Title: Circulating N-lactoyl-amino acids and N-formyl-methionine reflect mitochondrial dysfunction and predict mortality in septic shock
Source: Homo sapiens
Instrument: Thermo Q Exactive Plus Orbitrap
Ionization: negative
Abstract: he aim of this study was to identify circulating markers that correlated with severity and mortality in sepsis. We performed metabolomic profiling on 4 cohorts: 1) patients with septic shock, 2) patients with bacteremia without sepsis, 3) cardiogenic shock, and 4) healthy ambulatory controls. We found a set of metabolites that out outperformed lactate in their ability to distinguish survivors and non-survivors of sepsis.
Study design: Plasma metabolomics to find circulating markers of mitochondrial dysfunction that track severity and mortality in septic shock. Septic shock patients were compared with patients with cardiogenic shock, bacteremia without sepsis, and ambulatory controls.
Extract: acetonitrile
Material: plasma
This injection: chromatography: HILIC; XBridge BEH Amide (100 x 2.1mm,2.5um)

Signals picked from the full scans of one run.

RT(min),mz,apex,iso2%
3.85,315.042,5.1e5,-
3.85,110.025,3.9e5,-
3.85,214.997,3.9e5,-
3.85,197.046,3.9e5,-
3.85,465.060,2.9e5,-
3.85,166.835,2.9e5,-
3.85,321.995,2.1e5,-
3.85,242.044,2.1e5,-
3.85,245.114,1.9e5,-
3.85,343.995,1.9e5,-
3.85,168.832,1.5e5,-
3.85,183.016,1.5e5,-
3.85,371.105,1.3e5,-
3.85,165.023,1.3e5,-
3.85,144.103,1.0e5,-
3.85,161.842,9.0e4,-
3.85,140.986,8.6e4,-
3.85,159.845,8.6e4,-
3.85,359.135,8.6e4,-
3.85,164.057,8.4e4,-
3.85,92.925,6.3e4,-
3.85,139.051,6.2e4,-
3.85,87.020,6.0e4,-
3.87,96.970,1.1e6,-
3.87,135.895,8.9e5,-
3.87,116.929,7.9e5,-
3.87,372.049,6.1e5,-
3.87,525.059,6.0e5,43
3.87,343.067,5.9e5,-
3.87,194.906,5.4e5,-
3.87,347.054,5.2e5,-
3.87,509.276,5.1e5,-
3.87,357.083,4.8e5,-
3.87,213.017,4.7e5,-
3.87,201.027,4.7e5,-
3.87,232.083,4.5e5,-
3.87,132.900,4.2e5,-
3.87,98.967,3.9e5,-
3.87,220.971,3.8e5,-
3.87,160.936,3.8e5,-
3.87,294.993,3.3e5,-
3.87,307.119,3.2e5,-
3.87,137.892,3.1e5,-
3.87,379.044,2.9e5,-
3.87,267.073,2.9e5,-
3.87,231.045,2.9e5,-
3.87,158.021,2.6e5,-
3.87,115.015,2.6e5,-
3.87,219.037,2.3e5,-
3.87,156.030,2.0e5,-
3.87,345.164,2.0e5,-
3.87,222.968,1.6e5,-
3.87,216.051,1.5e5,-
3.87,159.103,1.3e5,-
3.87,296.063,1.3e5,-
3.87,261.001,1.2e5,-
3.87,166.984,1.1e5,-
3.87,146.051,1.1e5,-
3.87,117.929,7.3e4,-
3.87,138.890,6.9e4,-
3.89,152.884,7.3e5,-
3.89,150.887,6.9e5,-
3.89,329.088,5.6e5,-
3.89,210.842,4.3e5,-
3.89,270.798,4.0e5,-
3.89,266.804,3.4e5,-
3.89,154.881,2.7e5,-
3.89,249.061,2.6e5,-
3.89,249.098,2.5e5,-
3.89,263.051,2.1e5,-
3.89,212.839,2.1e5,-
3.89,167.837,2.0e5,-
3.89,294.113,2.0e5,-
3.89,140.913,1.2e5,-
3.89,282.778,1.1e5,-
3.89,226.997,9.3e4,-
3.89,173.057,7.4e4,-
3.89,248.064,7.3e4,-
3.89,191.067,6.7e4,-
3.91,268.801,6.3e5,-
3.91,509.040,5.7e5,-
3.91,189.041,5.4e5,-
3.91,84.951,5.0e5,-
3.91,561.247,4.1e5,-
3.91,213.052,3.6e5,-
3.91,208.845,3.2e5,-
3.91,197.808,3.0e5,-
3.91,241.145,2.9e5,-
3.91,91.030,1.9e5,-
3.91,284.775,1.8e5,-
3.91,173.004,1.7e5,-
3.91,251.129,1.6e5,-
3.91,326.760,1.5e5,-
3.91,174.041,1.4e5,-
3.91,272.795,1.4e5,-
3.91,328.757,1.3e5,-
3.91,342.734,1.0e5,-
3.91,212.093,9.4e4,-
3.91,324.763,8.7e4,-
3.91,203.093,8.7e4,-
3.91,153.869,8.2e4,-
3.91,168.858,7.2e4,-
3.91,277.110,7.0e4,-
3.91,175.001,6.5e4,-
3.93,83.025,1.1e6,-
3.93,325.081,7.2e5,29
3.93,277.086,2.7e5,-
3.93,233.103,2.6e5,-
3.93,195.811,2.3e5,-
3.93,169.834,2.2e5,-
3.93,321.064,1.8e5,-
3.93,261.088,1.5e5,-
3.93,229.145,1.5e5,-
3.93,199.805,1.4e5,-
3.93,171.832,8.8e4,-
3.93,142.910,6.8e4,-
3.93,332.916,6.8e4,-
3.93,132.012,5.8e4,-
3.93,224.819,5.4e4,-
3.93,384.719,5.3e4,-
3.93,258.098,5.0e4,-
3.93,331.919,4.7e4,-
3.95,99.009,2.6e5,-
3.95,243.099,1.9e5,-
3.95,184.062,1.4e5,-
3.95,170.057,1.2e5,-
3.95,109.041,8.7e4,-
3.95,425.182,8.1e4,-
3.95,289.104,5.3e4,-
3.95,311.161,5.2e4,-
3.97,100.049,8.1e5,-
3.97,160.062,7.9e5,-
3.97,197.013,7.5e5,-
3.97,98.949,2.3e5,-
3.97,279.099,1.8e5,-
3.97,236.056,1.6e5,-
3.97,157.004,1.6e5,-
3.97,208.075,1.5e5,-
3.97,200.994,1.0e5,-
3.97,83.050,8.5e4,-
3.97,228.028,7.5e4,-
3.97,186.978,7.1e4,-
3.97,365.090,5.8e4,-
3.97,248.979,5.7e4,-
3.97,156.967,5.5e4,-
3.99,131.071,4.1e5,-
3.99,232.976,2.7e5,-
3.99,223.039,1.1e5,-
3.99,230.089,7.2e4,-
3.99,229.049,5.6e4,-
3.99,132.921,5.4e4,-
3.99,178.018,5.1e4,-
3.99,561.035,4.8e4,-
4.01,273.107,4.4e5,-
4.01,119.947,1.7e5,-
4.01,247.082,8.7e4,-
4.01,74.962,8.6e4,-
4.01,114.936,5.2e4,-
4.01,167.932,4.7e4,-
4.03,185.012,1.9e5,-
4.03,187.073,1.7e5,-
4.03,393.119,1.6e5,-
4.03,282.989,1.5e5,-
4.03,209.013,1.3e5,-
4.03,182.032,1.1e5,-
4.03,172.958,4.8e4,-
4.05,111.020,1.1e6,-
4.05,155.010,1.1e6,-
4.05,165.019,9.6e5,-
4.05,227.104,6.0e5,-
4.05,327.652,3.7e5,-
4.05,116.051,2.9e5,-
4.05,319.000,2.4e5,-
4.05,239.059,2.1e5,-
4.05,320.997,1.3e5,-
4.05,378.242,8.5e4,-
4.07,147.030,1.1e6,-
4.07,349.017,9.9e5,-
4.07,261.041,9.4e5,34
4.07,245.114,3.3e5,-
4.07,285.086,2.8e5,-
4.07,289.037,2.1e5,-
4.07,363.074,1.9e5,-
4.07,231.077,7.4e4,-
4.09,71.014,9.1e5,-
4.09,280.084,7.0e5,-
4.09,137.024,6.7e5,-
4.09,259.076,4.8e5,-
4.09,162.023,4.6e5,-
4.09,174.038,4.1e5,-
4.09,314.994,3.0e5,-
4.09,277.015,2.2e5,-
4.09,335.116,2.1e5,-
4.09,283.030,2.1e5,-
4.09,351.111,1.8e5,-
4.09,339.056,1.4e5,-
4.09,399.113,1.2e5,-
4.11,147.045,1.1e6,-
4.11,425.147,1.1e6,-
4.11,206.067,1.0e6,-
